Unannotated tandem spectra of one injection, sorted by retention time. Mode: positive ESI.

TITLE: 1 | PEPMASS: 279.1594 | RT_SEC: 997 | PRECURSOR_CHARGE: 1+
mass height
66.0397 0.061
105.8481 0.057
125.8800 0.059
141.0328 0.065
149.0235 1.000
161.0469 0.060
167.0344 0.114
178.0521 0.059
180.0704 0.061
204.8039 0.064
204.8985 0.069
204.9366 0.502
216.1115 0.056
258.2713 0.065
277.3468 0.055

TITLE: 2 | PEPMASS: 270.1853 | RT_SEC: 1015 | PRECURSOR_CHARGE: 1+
mass height
63.0320 0.074
95.0265 0.069
100.1050 0.054
124.0896 0.061
141.1482 0.060
172.0750 0.082
184.1960 0.056
204.8492 0.096
204.9339 0.493
205.0185 0.078
209.8407 0.060
251.8102 0.076
270.1852 1.000

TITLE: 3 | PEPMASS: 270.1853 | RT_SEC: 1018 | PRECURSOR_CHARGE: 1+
mass height
80.9434 0.053
90.1138 0.060
90.8791 0.054
90.8903 0.057
98.0261 0.056
102.1387 0.063
109.8971 0.075
110.9844 0.061
113.9638 0.053
204.8480 0.081
204.9336 0.450
218.8562 0.063
254.7737 0.069
258.2831 0.061
270.1852 1.000

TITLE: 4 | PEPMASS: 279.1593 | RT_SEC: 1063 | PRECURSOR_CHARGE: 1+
mass height
67.0368 0.069
71.0176 0.084
74.8749 0.065
74.9081 0.058
98.0672 0.056
100.1167 0.075
102.8820 0.065
117.9571 0.063
123.8545 0.064
129.1581 0.061
142.8141 0.059
146.9437 0.065
149.0235 1.000
199.2536 0.078
204.8432 0.097
204.9279 0.518
205.0134 0.084
235.8485 0.067
270.0051 0.071
270.7339 0.077

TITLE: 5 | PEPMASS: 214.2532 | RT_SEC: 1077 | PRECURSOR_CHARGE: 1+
mass height
54.9244 0.038
70.0183 0.041
100.9095 0.034
115.9914 0.041
131.1394 0.036
138.0190 0.037
165.8939 0.052
171.1247 0.046
181.9987 0.044
184.9156 0.047
186.0694 0.042
190.0106 0.040
203.1772 0.037
204.9211 0.044
204.9315 0.071
204.9412 0.254
208.8066 0.039
214.2530 1.000

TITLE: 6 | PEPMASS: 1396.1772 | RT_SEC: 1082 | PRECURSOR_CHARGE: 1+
mass height
454.9090 0.062
472.4097 0.102
537.4728 0.062
614.5717 0.062
645.5042 0.110
806.4885 0.097
925.4622 0.062
941.9061 0.070
974.0145 0.076
974.1711 0.094
989.0906 0.067
1008.5949 0.102
1027.8472 0.062
1095.9823 0.634
1125.7864 0.071
1128.8213 0.168
1133.1713 0.081
1133.2396 0.090
1139.8976 0.187
1141.7706 0.063
1163.4110 1.000
1187.5221 0.087
1189.3817 0.155
1199.4738 0.071
1206.1982 0.064
1232.7017 0.257
1232.9569 0.109
1233.0872 0.200
1255.2535 0.077
1270.1979 0.071
1324.1035 0.174
1367.0294 0.424
1380.8451 0.121
1390.5680 0.138
1390.7251 0.155
1391.0608 0.113

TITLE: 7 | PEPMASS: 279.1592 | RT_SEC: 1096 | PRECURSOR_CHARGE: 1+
mass height
76.0780 0.057
106.0481 0.063
120.9520 0.067
135.8704 0.066
136.8541 0.056
149.0235 1.000
167.0342 0.099
204.8543 0.090
204.9304 0.083
204.9400 0.443
205.0628 0.069
234.2174 0.066
240.2454 0.051

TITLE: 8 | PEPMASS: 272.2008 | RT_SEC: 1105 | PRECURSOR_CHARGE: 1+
mass height
73.0216 0.037
76.9809 0.036
125.0285 0.039
131.8468 0.034
140.9216 0.038
145.0911 0.036
147.0609 0.034
199.0555 0.041
199.2448 0.037
204.8591 0.073
204.9445 0.295
205.0298 0.057
219.1451 0.038
252.1753 0.053
258.2952 0.043
272.2010 1.000

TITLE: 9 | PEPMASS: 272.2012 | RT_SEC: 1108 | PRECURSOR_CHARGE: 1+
mass height
67.0790 0.151
67.9029 0.182
77.9565 0.141
95.9446 0.151
106.8522 0.136
142.0313 0.157
180.1770 0.150
188.0595 0.212
191.9676 0.156
201.8469 0.150
204.8571 0.216
204.9412 1.000
215.0459 0.282
249.8782 0.174
263.2632 0.160

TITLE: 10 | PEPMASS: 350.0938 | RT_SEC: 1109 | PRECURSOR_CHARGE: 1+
mass height
87.9495 0.032
87.9520 0.035
93.0749 0.035
94.0580 0.035
136.1190 0.034
144.1147 0.038
146.8312 0.040
165.2064 0.038
185.0131 0.036
199.2322 0.036
199.2377 0.037
199.2465 0.043
204.9318 0.111
204.9430 0.230
204.9640 0.060
212.0164 0.041
238.9767 0.062
239.9856 0.097
251.9839 0.142
265.9995 0.090
284.0696 0.163
284.1635 0.040
305.1729 0.041
350.0934 1.000

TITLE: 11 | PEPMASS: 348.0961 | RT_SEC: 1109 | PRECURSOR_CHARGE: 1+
mass height
202.2259 0.032
204.8534 0.048
204.9249 0.034
204.9383 0.232
212.2708 0.032
236.9781 0.071
237.9859 0.053
249.9860 0.080
252.1585 0.034
252.9532 0.028
258.2370 0.032
258.2595 0.035
260.0112 0.032
262.9942 0.064
264.0012 0.072
278.9973 0.034
284.0694 0.107
321.6555 0.036
348.0953 1.000

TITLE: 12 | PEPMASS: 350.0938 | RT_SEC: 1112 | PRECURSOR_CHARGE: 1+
mass height
96.9969 0.019
98.0097 0.019
171.9006 0.018
176.9309 0.018
184.0757 0.021
185.9964 0.017
187.0570 0.020
189.7796 0.015
198.0902 0.027
199.2357 0.026
200.9221 0.019
204.0484 0.021
204.8582 0.026
204.9433 0.140
220.2361 0.019
238.9757 0.059
239.9840 0.059
251.9836 0.121
252.1602 0.022
252.9915 0.021
264.9921 0.053
266.0002 0.035
273.9928 0.018
284.0702 0.074
314.8737 0.022
338.9631 0.022
350.0932 1.000

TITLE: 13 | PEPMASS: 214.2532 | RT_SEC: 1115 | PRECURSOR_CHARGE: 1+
mass height
81.9299 0.031
86.0470 0.030
105.9139 0.040
137.9821 0.034
160.9030 0.034
204.9179 0.045
204.9264 0.044
204.9341 0.047
204.9467 0.231
204.9672 0.034
205.0313 0.045
214.2528 1.000

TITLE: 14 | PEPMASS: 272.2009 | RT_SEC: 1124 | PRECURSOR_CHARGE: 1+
mass height
103.1031 0.145
104.9952 0.156
122.0659 0.134
133.9726 0.134
143.9315 0.151
193.2048 0.123
204.9426 1.000
205.0266 0.190
252.2108 0.160
258.2308 0.167
258.2998 0.178

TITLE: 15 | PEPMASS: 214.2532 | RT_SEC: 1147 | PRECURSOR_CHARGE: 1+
mass height
51.0768 0.038
74.0052 0.043
87.9937 0.046
93.0066 0.040
105.9106 0.041
125.8797 0.044
129.9261 0.044
133.0576 0.046
133.9184 0.044
135.0326 0.042
173.9489 0.046
204.8613 0.068
204.9250 0.043
204.9370 0.103
204.9465 0.311
204.9668 0.055
205.0314 0.055
214.2529 1.000

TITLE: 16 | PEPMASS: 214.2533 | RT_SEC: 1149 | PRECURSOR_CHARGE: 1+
mass height
57.9737 0.033
59.9141 0.047
61.0471 0.038
76.9442 0.040
101.0150 0.035
163.0321 0.049
204.8638 0.057
204.9328 0.062
204.9397 0.075
204.9493 0.268
204.9697 0.038
204.9731 0.039
205.0346 0.056
214.2529 1.000

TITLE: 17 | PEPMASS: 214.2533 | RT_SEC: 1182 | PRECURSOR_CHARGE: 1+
mass height
69.0949 0.040
70.9353 0.053
71.0174 0.057
71.0839 0.043
71.0875 0.042
90.9544 0.044
94.9150 0.038
96.9816 0.038
113.9979 0.048
151.9712 0.042
163.8188 0.049
181.8046 0.043
191.1440 0.052
192.0099 0.044
204.8613 0.074
204.9296 0.098
204.9352 0.083
204.9458 0.311
204.9630 0.074
214.2529 1.000

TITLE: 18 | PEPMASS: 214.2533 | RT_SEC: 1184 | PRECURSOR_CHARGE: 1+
mass height
53.9957 0.041
63.0412 0.036
79.0111 0.038
84.0014 0.042
91.9172 0.040
99.9767 0.046
102.0296 0.043
106.8587 0.042
113.8543 0.038
162.7995 0.052
186.2395 0.051
190.1900 0.049
204.9299 0.080
204.9372 0.106
204.9462 0.260
204.9620 0.067
204.9718 0.076
209.0690 0.045
214.2529 1.000

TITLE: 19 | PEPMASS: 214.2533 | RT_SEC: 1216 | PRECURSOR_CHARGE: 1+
mass height
55.0366 0.037
63.9681 0.036
67.0206 0.037
69.9672 0.038
81.8675 0.039
89.9964 0.041
104.9722 0.040
139.1020 0.047
149.9873 0.048
165.8278 0.037
165.9158 0.038
172.9050 0.046
198.1017 0.044
199.2355 0.054
204.9317 0.127
204.9427 0.255
204.9618 0.089
207.1619 0.044
214.2530 1.000

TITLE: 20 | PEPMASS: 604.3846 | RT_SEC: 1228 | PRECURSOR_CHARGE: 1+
mass height
160.9496 0.037
177.0804 0.034
204.9369 0.036
204.9438 0.060
204.9534 0.251
205.0383 0.049
207.1017 1.000
237.0060 0.034
263.1646 0.435
274.2470 0.049
279.9458 0.036
284.0695 0.126
294.2536 0.039
295.3151 0.038
303.7528 0.038
323.3220 0.031
335.0226 0.041
342.0406 0.039
373.2764 0.047
457.5595 0.035
475.2328 0.708
503.1625 0.034
514.2218 0.035
522.0728 0.039
530.4706 0.038

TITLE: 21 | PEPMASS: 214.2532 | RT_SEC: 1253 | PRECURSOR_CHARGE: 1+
mass height
69.9521 0.046
106.9849 0.045
122.0679 0.048
131.1468 0.055
190.2031 0.046
196.9000 0.044
199.2224 0.062
204.9349 0.062
204.9419 0.081
204.9518 0.299
204.9709 0.079
205.0372 0.077
214.2528 1.000

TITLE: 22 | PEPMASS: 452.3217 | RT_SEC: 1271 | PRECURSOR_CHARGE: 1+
mass height
118.0201 0.038
125.9376 0.030
149.0237 0.046
150.0408 0.025
154.9242 0.026
155.0704 0.052
159.1675 0.024
160.0646 0.028
161.0687 0.029
164.1536 0.030
167.0093 0.028
169.0065 0.028
183.0877 0.029
196.8695 0.025
204.8676 0.043
204.9317 0.036
204.9542 0.204
204.9734 0.030
205.0382 0.035
205.0502 0.026
223.1067 0.029
225.1169 0.026
227.1444 0.036
231.8628 0.026
247.8286 0.030
274.2433 0.030
284.0696 0.112
298.7176 0.035
301.7635 0.034
303.9034 0.031
317.1958 1.000
329.7943 0.026
351.1867 0.029
373.3034 0.029
418.4778 0.047
429.7781 0.034

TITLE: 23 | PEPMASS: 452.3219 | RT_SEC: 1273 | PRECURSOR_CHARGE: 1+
mass height
116.0534 0.030
119.9895 0.032
123.8822 0.027
149.0238 0.039
155.0704 0.061
179.0622 0.029
179.1075 0.030
183.0766 0.029
204.9362 0.031
204.9485 0.074
204.9576 0.183
252.1308 0.036
259.1385 0.034
261.9250 0.035
274.2209 0.032
284.0704 0.109
288.9504 0.029
288.9661 0.028
291.1280 0.033
302.3188 0.024
302.3283 0.024
317.1960 1.000
318.3383 0.028
319.7323 0.026
324.3476 0.025
329.3119 0.046
334.9901 0.042
340.8664 0.032
372.7265 0.027
379.2337 0.036
382.9964 0.028
403.1724 0.031
418.4495 0.045
419.2459 0.027
432.4361 0.029
440.4134 0.031

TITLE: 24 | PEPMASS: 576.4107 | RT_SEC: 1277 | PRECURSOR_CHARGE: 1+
mass height
146.1745 0.067
147.0400 0.080
155.9100 0.064
204.9481 0.120
204.9576 0.382
204.9690 0.085
205.0435 0.078
233.1875 0.068
235.1340 0.098
258.0659 0.057
277.2163 0.850
279.1586 0.114
284.0697 0.224
302.3456 0.076
309.1910 0.062
313.7079 0.064
321.2438 0.193
359.2061 0.135
365.2990 0.057
373.2667 0.069
394.9408 0.063
395.0284 0.075
418.4744 0.087
419.3736 0.057
441.8524 0.068
447.2590 1.000
471.3322 0.123
472.4189 0.084
537.5015 0.076
544.6974 0.064

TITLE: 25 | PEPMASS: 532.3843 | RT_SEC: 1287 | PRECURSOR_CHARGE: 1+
mass height
169.8053 0.050
197.0816 0.041
204.9554 0.303
211.8648 0.045
217.8668 0.041
233.1901 0.083
249.8779 0.052
252.1408 0.054
274.2386 0.065
277.2159 0.207
279.1588 0.065
284.0700 0.163
315.1817 0.067
321.2425 0.248
345.0884 0.038
352.7112 0.045
354.0718 0.051
383.0810 0.039
403.2328 1.000
471.3356 0.069
472.4226 0.052

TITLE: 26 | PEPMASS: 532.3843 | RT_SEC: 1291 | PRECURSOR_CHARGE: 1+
mass height
140.9047 0.052
204.9409 0.080
204.9468 0.087
204.9566 0.349
204.9727 0.060
229.0590 0.053
249.8724 0.057
252.1332 0.086
258.2995 0.058
274.2365 0.068
278.2202 0.172
279.1598 0.090
284.0704 0.203
316.1852 0.073
321.2409 0.115
322.2460 0.271
335.0078 0.063
338.2748 0.052
373.2652 0.059
378.7388 0.058
403.0851 0.060
403.2328 0.361
404.2358 1.000
418.4713 0.061
428.8299 0.054
451.9694 0.060
472.3318 0.100
472.4118 0.072
518.1923 0.060

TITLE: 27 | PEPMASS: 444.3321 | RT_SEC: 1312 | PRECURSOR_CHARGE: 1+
mass height
120.0215 0.046
129.8763 0.040
143.8214 0.041
145.1886 0.033
147.0501 0.041
147.8830 0.043
149.0236 0.078
182.0675 0.037
193.1648 0.043
199.2252 0.048
204.8757 0.049
204.9394 0.047
204.9604 0.278
205.0470 0.061
258.2711 0.043
258.3160 0.041
261.8835 0.039
274.2378 0.068
284.0700 0.161
289.9345 0.035
296.8715 0.043
313.0574 0.040
315.1801 0.559
316.1834 1.000
329.3271 0.047
340.1415 0.053
388.7917 0.046
414.0704 0.049
417.2238 0.045
418.4747 0.080

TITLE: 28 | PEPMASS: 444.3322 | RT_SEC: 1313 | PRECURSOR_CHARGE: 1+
mass height
199.2160 0.044
203.9990 0.030
204.8744 0.040
204.9597 0.245
209.1145 0.039
217.7503 0.025
222.2376 0.029
249.8667 0.033
258.2820 0.052
258.2926 0.040
264.9125 0.033
284.0699 0.099
291.3257 0.027
294.2506 0.033
302.3364 0.036
315.1804 0.455
316.1833 1.000
321.2687 0.038
324.3289 0.028
328.2469 0.036
334.9939 0.032
414.3635 0.036
418.4670 0.032
429.9019 0.033

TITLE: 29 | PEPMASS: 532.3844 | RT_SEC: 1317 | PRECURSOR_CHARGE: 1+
mass height
150.8508 0.043
204.8768 0.052
204.9532 0.104
204.9626 0.272
217.9330 0.041
232.9466 0.043
233.1898 0.073
250.1525 0.050
255.7694 0.043
258.1577 0.045
274.2346 0.069
275.1787 0.044
277.2161 0.221
284.0688 0.152
284.8094 0.044
306.0484 0.052
315.1815 0.067
321.2421 0.306
373.2713 0.047
387.8177 0.050
403.2322 1.000
418.4681 0.068
461.7324 0.050
472.4131 0.083

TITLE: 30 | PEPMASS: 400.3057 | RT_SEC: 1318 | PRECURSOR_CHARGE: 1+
mass height
155.9746 0.030
171.1696 0.033
173.0529 0.033
178.0441 0.032
184.9340 0.034
190.9880 0.030
204.9626 0.246
249.8753 0.040
252.1319 0.039
257.7157 0.036
258.2840 0.054
271.1541 1.000
273.0717 0.040
274.2394 0.045
284.0702 0.106
332.8148 0.037
335.0132 0.046

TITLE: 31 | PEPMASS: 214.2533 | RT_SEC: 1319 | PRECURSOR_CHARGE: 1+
mass height
56.9161 0.053
128.9398 0.056
150.8092 0.057
179.2077 0.057
199.2130 0.062
204.9562 0.436
205.0419 0.081
214.2531 1.000

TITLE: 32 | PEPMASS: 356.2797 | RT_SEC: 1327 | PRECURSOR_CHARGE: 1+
mass height
86.9042 0.048
95.9152 0.045
103.0503 0.059
165.0916 0.114
204.8758 0.091
204.9604 0.409
227.1281 1.000
252.1437 0.066
252.3147 0.061
258.2344 0.071
258.3118 0.069
284.0706 0.180
302.3474 0.072
318.3867 0.057
318.7603 0.052
319.1500 0.053
329.3293 0.071

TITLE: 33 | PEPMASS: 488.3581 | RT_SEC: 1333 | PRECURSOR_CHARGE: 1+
mass height
138.9534 0.051
145.9902 0.053
149.0239 0.090
159.8790 0.047
199.2401 0.059
204.9379 0.057
204.9471 0.071
204.9618 0.395
204.9775 0.120
207.1503 0.065
249.8627 0.079
252.1591 0.088
258.3267 0.073
277.2162 0.136
279.9969 0.067
282.2623 0.050
284.0695 0.229
295.0773 0.058
315.9054 0.049
343.0122 0.051
359.2066 1.000
363.0944 0.053
373.2323 0.064
388.6690 0.064
389.8178 0.060
418.4373 0.085
461.6621 0.061
466.3203 0.053
472.9945 0.056

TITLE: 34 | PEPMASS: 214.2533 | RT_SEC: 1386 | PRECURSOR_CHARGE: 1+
mass height
55.0479 0.049
84.1050 0.050
119.1199 0.045
119.9435 0.046
128.9729 0.050
130.1681 0.056
191.9286 0.066
195.2222 0.052
199.1924 0.061
204.8822 0.072
204.9516 0.069
204.9576 0.082
204.9673 0.331
205.0518 0.075
208.8154 0.052
214.2531 1.000

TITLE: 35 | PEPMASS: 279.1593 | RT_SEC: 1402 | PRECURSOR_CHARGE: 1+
mass height
84.9565 0.046
98.8745 0.048
108.0354 0.041
149.0233 1.000
165.9214 0.052
167.0350 0.053
181.1159 0.047
204.8884 0.071
204.9724 0.390
205.0575 0.060
205.1683 0.056
208.9711 0.047
256.8629 0.049
268.8852 0.047
271.2346 0.048

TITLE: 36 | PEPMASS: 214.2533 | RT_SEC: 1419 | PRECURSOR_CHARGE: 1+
mass height
73.0407 0.049
77.9814 0.052
98.0104 0.052
105.0629 0.057
112.0839 0.063
139.9124 0.059
146.0159 0.051
180.0900 0.049
204.9714 0.423
205.0562 0.114
206.2250 0.056
214.2530 1.000

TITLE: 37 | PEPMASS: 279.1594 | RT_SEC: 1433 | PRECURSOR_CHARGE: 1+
mass height
69.0616 0.030
86.9936 0.031
100.8771 0.032
101.0998 0.032
132.9164 0.037
139.1206 0.034
141.0999 0.031
149.0234 1.000
160.1963 0.039
189.0143 0.036
204.9437 0.040
204.9568 0.060
204.9715 0.225
205.0575 0.042
205.0871 0.049
249.8743 0.038
258.9486 0.030

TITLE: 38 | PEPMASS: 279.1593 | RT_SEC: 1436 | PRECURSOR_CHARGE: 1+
mass height
70.9957 0.041
79.0641 0.035
85.9868 0.040
89.9268 0.042
116.8421 0.034
149.0233 1.000
151.9066 0.038
171.9042 0.039
172.1430 0.039
198.2515 0.033
204.8849 0.056
204.9541 0.056
204.9699 0.267
204.9856 0.055
205.0851 0.059
206.0526 0.037
220.1790 0.042
223.2334 0.040
229.0600 0.043
249.8878 0.042
249.8948 0.037
252.2037 0.044
258.2511 0.045

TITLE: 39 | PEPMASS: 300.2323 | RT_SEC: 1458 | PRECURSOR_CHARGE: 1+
mass height
111.1250 0.039
111.9089 0.029
141.8154 0.035
143.8179 0.047
146.8752 0.032
167.0307 0.036
183.9461 0.031
185.2102 0.036
203.0133 0.038
204.8807 0.051
204.9670 0.265
205.0519 0.055
216.0678 0.039
244.0953 0.036
252.1517 0.045
254.1111 0.035
264.8829 0.034
274.2673 0.057
284.0703 0.137
300.2324 1.000

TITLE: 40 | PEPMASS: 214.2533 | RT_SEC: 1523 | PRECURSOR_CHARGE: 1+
mass height
54.0221 0.046
58.9322 0.041
125.8474 0.064
136.9375 0.047
170.8177 0.051
199.2410 0.055
204.9480 0.068
204.9533 0.095
204.9630 0.343
214.2530 1.000

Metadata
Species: Chlorella sorokiniana
MS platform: LTQ Orbitrap
Extract: acetonitrile
Material: culture
Title: Thesis - Chapter 3: Extraction Solvent
Keywords: Microalgae
Accession: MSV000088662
